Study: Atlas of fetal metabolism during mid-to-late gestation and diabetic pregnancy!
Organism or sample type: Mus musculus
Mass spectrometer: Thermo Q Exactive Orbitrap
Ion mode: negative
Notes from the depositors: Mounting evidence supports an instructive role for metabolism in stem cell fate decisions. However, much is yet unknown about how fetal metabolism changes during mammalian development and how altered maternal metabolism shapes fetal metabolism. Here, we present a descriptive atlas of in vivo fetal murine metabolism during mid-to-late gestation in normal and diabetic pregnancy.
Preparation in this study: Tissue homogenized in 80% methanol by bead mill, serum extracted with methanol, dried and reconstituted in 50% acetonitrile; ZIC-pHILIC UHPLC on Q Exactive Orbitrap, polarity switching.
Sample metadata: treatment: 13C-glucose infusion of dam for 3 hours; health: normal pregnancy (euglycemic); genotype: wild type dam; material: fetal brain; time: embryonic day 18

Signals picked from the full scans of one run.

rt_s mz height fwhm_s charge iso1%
571 708.0179 2.8e4 12 - -
571 106.9791 2.1e4 13 - -
571 89.0411 1.7e4 523 - -
574 536.0661 7.9e4 19 - -
574 182.9364 6.5e4 41 - -
574 723.9078 6.1e4 25 - -
574 559.9044 5.4e4 19 - -
574 135.0239 4.5e4 19 - -
574 259.0109 4.1e4 19 - -
574 524.9585 3.9e4 16 - -
574 195.9612 3.6e4 16 - -
574 641.9093 3.5e4 25 - -
574 264.9740 2.8e4 22 - -
574 546.4988 2.6e4 16 - -
574 460.0250 2.5e4 19 - -
574 312.4626 2.5e4 25 - -
574 701.9389 2.4e4 22 - -
574 144.0649 2.2e4 60 - -
574 180.5201 2.2e4 19 - -
574 127.0132 1.7e4 557 - -
574 236.1723 1.5e4 458 - -
578 252.4893 2.0e5 22 - -
578 500.9693 2.0e5 19 - -
578 625.9307 1.7e5 25 1 33
578 570.9603 9.7e4 22 1 29
578 456.0196 9.1e4 19 - -
578 543.9317 8.6e4 25 - -
578 545.9652 8.6e4 25 1 27
578 284.9768 8.5e4 19 2 31
578 175.0343 8.0e4 16 - -
578 182.9872 7.1e4 13 - -
578 565.9579 6.9e4 19 2 40
578 158.9233 6.9e4 22 - -
578 511.0017 4.6e4 19 - -
578 323.0269 4.1e4 19 - -
578 200.9921 3.8e4 16 - -
578 126.4973 2.9e4 16 - -
578 121.0390 2.9e4 210 - -
578 505.6834 2.8e4 22 - -
578 407.0072 2.7e4 22 - -
578 184.9321 2.4e4 88 - -
578 177.0412 2.3e4 13 - -
578 668.9736 2.3e4 16 - -
578 561.9427 2.1e4 16 - -
578 135.0709 2.0e4 31 - -
581 263.0345 1.7e5 16 - -
581 467.0420 1.4e5 19 1 30
581 317.0974 1.2e5 16 - -
581 254.9898 1.2e5 19 - -
581 264.0379 1.1e5 19 - -
581 282.0275 1.1e5 22 - -
581 519.0491 9.8e4 16 - -
581 276.9794 9.3e4 19 2 23
581 766.0147 8.7e4 16 - -
581 230.9953 6.2e4 19 - -
581 576.9459 6.1e4 19 2 49
581 363.0179 6.0e4 19 - -
581 480.9687 5.0e4 13 - -
581 318.9988 4.8e4 16 - -
581 415.0741 4.8e4 12 - -
581 176.0378 4.5e4 16 - -
581 528.4561 4.2e4 19 - -
581 748.0519 3.8e4 19 - -
581 787.9895 3.7e4 12 - -
581 535.9452 2.9e4 16 - -
581 781.4538 2.9e4 16 - -
581 271.9986 2.7e4 13 - -
581 583.9623 2.5e4 19 - -
581 505.9355 2.3e4 19 - -
581 166.0644 2.0e4 230 - -
584 742.0647 7.7e4 19 - -
584 549.9351 7.0e4 25 1 28
584 182.9541 6.9e4 213 - -
584 339.0344 6.7e4 28 - -
584 647.9128 4.2e4 31 - -
584 373.0981 4.1e4 19 - -
584 260.1237 3.4e4 19 - -
584 424.9753 3.0e4 19 - -
584 770.0255 2.6e4 19 - -
584 308.9768 2.5e4 16 - -
584 302.0631 2.5e4 38 - -
584 160.9604 2.4e4 12 - -
584 460.1777 2.4e4 16 - -
584 281.0027 2.2e4 22 - -
584 309.5049 1.8e4 13 - -
584 254.2477 1.3e4 155 - -
587 296.0065 7.5e4 56 - -
587 393.0057 6.4e4 19 - -
587 318.0925 5.0e4 16 - -
587 262.9615 2.9e4 22 - -
587 182.9289 2.9e4 50 - -
587 263.0404 2.6e4 85 - -
587 396.0153 1.9e4 16 - -
587 565.9131 1.5e4 22 - -
590 569.1301 7.6e4 16 - -
590 566.1203 6.9e4 16 1 52
590 545.0995 6.7e4 16 - -
590 316.0323 5.5e4 19 - -
590 407.0513 5.3e4 16 - -
590 274.1396 5.0e4 16 - -
